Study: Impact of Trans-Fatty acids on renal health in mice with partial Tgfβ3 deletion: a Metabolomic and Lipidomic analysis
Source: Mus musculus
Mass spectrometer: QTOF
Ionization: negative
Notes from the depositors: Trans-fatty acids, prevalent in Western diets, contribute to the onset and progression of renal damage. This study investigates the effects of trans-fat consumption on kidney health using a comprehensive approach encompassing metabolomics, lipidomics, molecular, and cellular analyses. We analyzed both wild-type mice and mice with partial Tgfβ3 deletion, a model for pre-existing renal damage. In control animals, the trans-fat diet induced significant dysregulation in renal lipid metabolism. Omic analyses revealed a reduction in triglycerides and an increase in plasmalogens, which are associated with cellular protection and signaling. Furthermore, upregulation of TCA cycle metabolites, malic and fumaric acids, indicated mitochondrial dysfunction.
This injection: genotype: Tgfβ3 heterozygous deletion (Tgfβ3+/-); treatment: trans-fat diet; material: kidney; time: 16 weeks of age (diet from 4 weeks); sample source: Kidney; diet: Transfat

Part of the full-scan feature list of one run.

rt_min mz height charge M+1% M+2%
21.72 219.931 9.1e2 - - -
21.74 178.992 1.0e3 - - -
21.74 474.979 8.7e2 - - -
21.75 1275.205 9.4e2 - - -
21.75 254.986 8.8e2 - - -
21.77 160.976 1.7e3 - - -
21.77 295.990 1.3e3 - - -
21.77 306.913 1.1e3 - - -
21.79 340.984 1.1e3 - - -
21.79 181.926 8.9e2 - - -
21.79 113.942 8.8e2 - - -
21.82 1264.179 1.1e3 1 83 75
21.82 305.864 9.3e2 - - -
21.84 143.937 1.2e3 - - -
21.84 163.978 1.0e3 - - -
21.84 144.923 9.7e2 - - -
21.85 233.946 1.2e3 - - -
21.85 216.868 9.0e2 - - -
21.85 1246.226 9.0e2 - - -
21.87 256.934 1.1e3 - - -
21.87 269.131 1.0e3 - - -
21.89 1273.208 1.3e3 - - -
21.89 203.941 1.2e3 - - -
21.89 266.151 1.1e3 - - -
21.89 260.916 9.6e2 - - -
21.89 148.952 9.3e2 - - -
21.89 340.858 9.0e2 - - -
21.89 482.815 8.8e2 - - -
21.90 308.860 1.0e3 - - -
21.90 262.911 9.5e2 - - -
21.90 448.974 8.9e2 - - -
21.90 1236.194 8.9e2 - - -
21.92 1260.208 1.1e3 - - -
21.94 1272.208 1.1e3 - - -
21.94 191.931 1.1e3 - - -
21.94 442.833 9.8e2 - - -
21.95 180.903 2.0e3 - - -
21.95 682.057 9.7e2 - - -
21.97 219.931 1.2e3 - - -
21.97 350.862 9.1e2 - - -
21.99 462.878 1.0e3 - - -
21.99 522.968 9.0e2 - - -
22.00 254.986 1.2e3 - - -
22.02 174.908 9.4e2 - - -
22.02 147.894 9.4e2 - - -
22.02 250.983 9.1e2 - - -
22.04 330.896 1.1e3 - - -
22.04 236.949 1.1e3 - - -
22.05 160.976 1.8e3 - - -
22.05 335.862 1.1e3 - - -
22.09 372.978 9.8e2 - - -
22.09 113.941 9.4e2 - - -
22.09 1261.209 8.7e2 - - -
22.10 95.953 9.1e2 - - -
22.10 131.968 9.0e2 - - -
22.12 398.884 1.2e3 - - -
22.14 324.887 1.3e3 - - -
22.14 190.977 9.4e2 - - -
22.15 398.881 1.1e3 - - -
22.15 376.927 9.3e2 - - -
22.15 862.939 9.1e2 - - -
22.15 236.928 8.9e2 - - -
22.19 412.994 9.0e2 - - -
22.20 191.931 1.1e3 - - -
22.22 458.861 8.8e2 - - -
22.24 135.911 1.9e3 - - -
22.24 524.848 9.3e2 - - -
22.24 329.029 8.9e2 - - -
22.24 624.966 8.8e2 - - -
22.25 328.982 2.3e3 - - -
22.25 472.837 9.1e2 - - -
22.27 188.944 1.4e3 - - -
22.27 411.880 9.0e2 - - -
22.29 398.886 1.0e3 - - -
22.29 250.144 9.7e2 - - -
22.29 1049.933 8.9e2 - - -
22.30 129.938 1.6e3 - - -
22.30 424.984 8.9e2 - - -
22.30 1338.197 8.6e2 - - -
22.34 244.985 2.4e3 - - -
22.34 143.938 1.5e3 - - -
22.34 752.718 9.0e2 - - -
22.35 796.743 1.1e3 - - -
22.35 260.917 1.0e3 - - -
22.35 269.131 9.3e2 - - -
22.35 1323.202 9.0e2 1 119 105
22.37 162.933 1.1e3 - - -
22.40 219.931 1.1e3 - - -
22.40 1334.227 8.8e2 - - -
22.42 151.896 1.5e3 - - -
22.42 266.152 9.5e2 - - -
22.44 890.950 1.2e3 - - -
22.44 295.992 1.1e3 - - -
22.44 762.947 9.6e2 - - -
22.44 233.943 9.0e2 - - -
22.45 1322.205 9.4e2 - - -
22.45 291.886 9.1e2 - - -
22.47 135.902 2.1e3 - - -
22.47 240.061 1.0e3 - - -
22.47 178.993 1.0e3 - - -
22.47 334.865 1.0e3 - - -
22.49 257.920 1.9e3 - - -
22.49 129.946 1.4e3 - - -
22.49 478.975 1.3e3 - - -
22.49 522.967 1.3e3 - - -
22.49 740.960 1.1e3 - - -
22.49 297.900 8.8e2 - - -
22.50 303.913 1.3e3 - - -
22.50 264.999 1.2e3 - - -
22.52 305.865 1.1e3 - - -
22.54 154.992 9.6e2 - - -
22.54 592.836 9.1e2 - - -
22.55 524.976 1.0e3 - - -
22.55 482.815 9.2e2 - - -
22.57 94.995 1.4e3 - - -
22.57 260.915 1.1e3 - - -
22.57 174.933 9.4e2 - - -
22.57 598.852 8.6e2 - - -
22.59 142.993 3.0e3 - - -
22.59 135.911 2.1e3 - - -
22.59 840.954 1.2e3 - - -
22.59 268.897 9.5e2 - - -
22.59 137.024 8.8e2 - - -
22.60 135.905 2.3e3 - - -
22.60 306.860 1.6e3 - - -
22.60 179.903 1.0e3 - - -
22.60 560.978 9.7e2 - - -
22.60 305.861 9.5e2 - - -
22.60 374.986 9.0e2 - - -
22.60 950.946 8.6e2 - - -
22.62 203.941 1.3e3 - - -
22.62 578.968 1.1e3 - - -
22.62 233.945 1.0e3 - - -
22.62 398.888 9.5e2 - - -
22.62 404.980 9.3e2 - - -
22.62 173.909 9.2e2 - - -
22.62 104.996 8.9e2 - - -
22.62 354.980 8.8e2 - - -
22.64 695.959 2.7e3 - - -
22.64 662.954 1.5e3 - - -
22.64 672.954 1.5e3 - - -
22.64 628.964 1.0e3 - - -
22.65 344.979 1.6e3 - - -
22.65 790.957 1.2e3 - - -
22.65 336.875 1.0e3 - - -
22.65 640.966 8.8e2 - - -
22.65 128.997 8.7e2 - - -
22.67 131.996 1.2e3 - - -
22.67 181.992 1.2e3 - - -
22.67 191.931 1.1e3 - - -
22.67 148.953 1.1e3 - - -
22.67 95.953 1.1e3 - - -
22.67 353.858 9.5e2 - - -
22.67 186.977 9.2e2 - - -
22.69 678.960 9.5e2 - - -
22.69 342.851 8.6e2 - - -
22.70 622.958 1.4e3 - - -
22.70 1348.224 9.4e2 - - -
22.72 394.976 3.0e3 - - -
22.72 512.968 1.4e3 - - -
22.72 308.907 1.1e3 - - -
22.72 272.866 9.3e2 - - -
22.74 462.971 1.3e3 - - -
22.74 309.859 9.8e2 - - -
22.75 378.981 1.7e3 - - -
22.75 398.885 1.2e3 - - -
22.75 474.979 1.0e3 - - -
22.77 442.973 3.3e3 - - -
22.77 562.963 1.3e3 - - -
22.77 572.961 1.2e3 - - -
22.77 812.942 9.7e2 - - -
22.79 722.951 1.5e3 - - -
22.79 612.958 1.4e3 - - -
22.79 304.983 9.8e2 - - -
22.79 154.993 9.8e2 - - -
22.79 233.027 9.0e2 - - -
22.79 305.863 9.0e2 - - -
22.80 188.947 1.7e3 - - -
22.80 500.975 1.1e3 - - -
22.80 147.894 9.2e2 - - -
22.80 240.061 8.8e2 - - -
22.82 168.989 3.1e3 - - -
22.82 250.145 1.2e3 - - -
22.82 422.971 1.1e3 - - -
22.82 528.972 1.1e3 - - -
22.82 295.989 1.1e3 - - -
22.82 137.901 1.0e3 - - -
22.82 144.923 8.6e2 - - -
22.84 492.970 2.1e3 - - -
22.84 225.897 1.0e3 - - -
22.84 269.131 9.7e2 - - -
22.85 645.962 2.2e3 - - -
22.85 1347.227 8.8e2 - - -
22.87 631.963 2.6e3 - - -
22.87 157.931 1.4e3 - - -
22.87 258.982 1.4e3 - - -
22.87 472.968 1.2e3 - - -
22.87 262.911 9.1e2 - - -
22.89 745.955 2.7e3 - - -
22.89 188.933 1.1e3 - - -
